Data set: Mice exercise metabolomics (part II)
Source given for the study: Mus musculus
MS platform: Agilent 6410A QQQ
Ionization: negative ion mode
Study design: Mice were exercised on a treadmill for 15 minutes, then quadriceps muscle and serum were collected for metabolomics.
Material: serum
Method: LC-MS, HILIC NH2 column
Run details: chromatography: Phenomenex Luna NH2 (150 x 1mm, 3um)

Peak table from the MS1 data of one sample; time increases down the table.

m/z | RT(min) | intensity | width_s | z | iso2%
297.030 | 9.64 | 8.2e2 | 14 | - | -
256.238 | 9.66 | 1.8e3 | 33 | - | -
250.978 | 9.66 | 9.7e2 | 9 | - | -
194.908 | 9.69 | 1.0e3 | 24 | - | -
388.132 | 9.69 | 9.8e2 | 59 | - | -
277.055 | 9.69 | 8.3e2 | 25 | - | -
325.022 | 9.71 | 2.3e3 | 115 | - | -
262.061 | 9.71 | 1.2e3 | 33 | - | -
327.019 | 9.71 | 1.1e3 | 21 | - | -
341.033 | 9.73 | 9.6e2 | 55 | - | -
326.030 | 9.74 | 1.2e3 | 63 | - | -
330.974 | 9.74 | 9.4e2 | 12 | - | -
186.114 | 9.74 | 9.0e2 | 7 | - | -
288.909 | 9.76 | 1.6e3 | 15 | - | -
235.182 | 9.76 | 9.6e2 | 52 | - | -
92.928 | 9.81 | 1.0e3 | 5 | - | -
334.148 | 9.81 | 8.6e2 | 62 | - | -
330.979 | 9.84 | 8.7e2 | 10 | - | -
129.095 | 9.88 | 1.1e3 | 19 | - | -
304.063 | 9.88 | 8.5e2 | 21 | - | -
251.037 | 9.89 | 8.2e2 | 26 | - | -
312.910 | 9.91 | 1.1e3 | 7 | - | -
209.069 | 9.91 | 9.4e2 | 38 | - | -
173.959 | 9.91 | 8.8e2 | 38 | - | -
345.090 | 9.93 | 2.2e3 | 68 | - | -
380.980 | 9.93 | 9.1e2 | 15 | - | -
199.806 | 9.94 | 1.8e3 | 54 | - | -
250.045 | 9.94 | 1.3e3 | 16 | - | -
211.064 | 9.94 | 9.9e2 | 39 | - | -
276.052 | 9.96 | 1.4e3 | 56 | - | -
161.015 | 9.96 | 9.6e2 | 12 | - | -
880.023 | 9.98 | 8.8e2 | 21 | - | -
316.064 | 9.99 | 1.2e3 | 33 | - | -
225.081 | 9.99 | 8.6e2 | 34 | - | -
339.034 | 10.03 | 1.8e3 | 62 | - | -
230.987 | 10.03 | 1.5e3 | 16 | - | -
159.847 | 10.03 | 8.6e2 | 12 | - | -
280.987 | 10.03 | 8.3e2 | 13 | - | -
330.082 | 10.04 | 1.4e3 | 32 | - | -
327.025 | 10.04 | 1.2e3 | 8 | - | -
255.824 | 10.06 | 8.4e2 | 36 | - | -
152.942 | 10.08 | 1.1e3 | 7 | - | -
161.011 | 10.08 | 8.9e2 | 14 | - | -
261.134 | 10.08 | 8.5e2 | 7 | - | -
171.139 | 10.09 | 2.1e3 | 59 | - | -
262.060 | 10.09 | 1.1e3 | 10 | - | -
250.982 | 10.09 | 1.1e3 | 70 | - | -
209.066 | 10.11 | 8.0e2 | 10 | - | -
263.059 | 10.13 | 1.2e3 | 5 | - | -
327.023 | 10.13 | 8.1e2 | 10 | - | -
194.910 | 10.14 | 9.9e2 | 21 | - | -
137.037 | 10.16 | 1.5e3 | 16 | - | -
241.218 | 10.19 | 9.2e2 | 31 | - | -
263.055 | 10.21 | 1.3e3 | 13 | - | -
170.835 | 10.21 | 1.1e3 | 20 | - | -
230.989 | 10.26 | 1.1e3 | 22 | - | -
136.936 | 10.26 | 9.6e2 | 29 | - | -
330.081 | 10.26 | 8.2e2 | 32 | - | -
331.104 | 10.26 | 8.0e2 | 7 | - | -
116.967 | 10.29 | 1.7e3 | 10 | - | -
233.925 | 10.29 | 1.0e3 | 22 | - | -
288.911 | 10.31 | 1.9e3 | 55 | - | -
177.041 | 10.31 | 1.5e3 | 77 | - | -
250.037 | 10.31 | 8.8e2 | 8 | - | -
280.985 | 10.33 | 9.0e2 | 37 | - | -
256.236 | 10.34 | 1.4e3 | 9 | - | -
180.996 | 10.34 | 1.2e3 | 26 | - | -
270.797 | 10.34 | 1.0e3 | 10 | - | -
326.030 | 10.38 | 1.2e3 | 13 | - | -
182.921 | 10.39 | 8.0e2 | 7 | - | -
154.881 | 10.41 | 9.3e2 | 21 | - | -
495.045 | 10.44 | 2.1e3 | 10 | 1 | 30
553.002 | 10.44 | 8.4e2 | 11 | - | -
192.070 | 10.44 | 8.0e2 | 49 | - | -
459.069 | 10.46 | 9.8e2 | 13 | - | -
266.804 | 10.48 | 1.2e3 | 23 | - | -
171.141 | 10.51 | 1.6e3 | 8 | - | -
129.095 | 10.51 | 1.0e3 | 6 | - | -
194.907 | 10.53 | 9.9e2 | 29 | - | -
268.802 | 10.54 | 1.6e3 | 21 | - | -
128.037 | 10.54 | 9.6e2 | 10 | - | -
257.050 | 10.54 | 8.5e2 | 14 | - | -
270.799 | 10.56 | 1.3e3 | 12 | - | -
194.987 | 10.56 | 8.3e2 | 33 | - | -
174.923 | 10.61 | 1.3e3 | 55 | - | -
235.182 | 10.61 | 8.5e2 | 28 | - | -
256.238 | 10.63 | 1.9e3 | 45 | - | -
94.982 | 10.63 | 1.0e3 | 37 | - | -
156.961 | 10.64 | 8.7e2 | 15 | - | -
263.054 | 10.64 | 8.2e2 | 23 | - | -
177.043 | 10.66 | 1.5e3 | 11 | - | -
230.918 | 10.68 | 8.9e2 | 13 | - | -
288.907 | 10.69 | 1.3e3 | 46 | - | -
246.982 | 10.69 | 1.2e3 | 15 | - | -
298.843 | 10.69 | 1.1e3 | 32 | - | -
260.847 | 10.69 | 8.3e2 | 14 | - | -
198.965 | 10.71 | 1.8e3 | 60 | - | -
339.039 | 10.71 | 1.0e3 | 6 | - | -
982.992 | 10.73 | 1.5e3 | 9 | - | -
122.969 | 10.76 | 1.7e3 | 67 | - | -
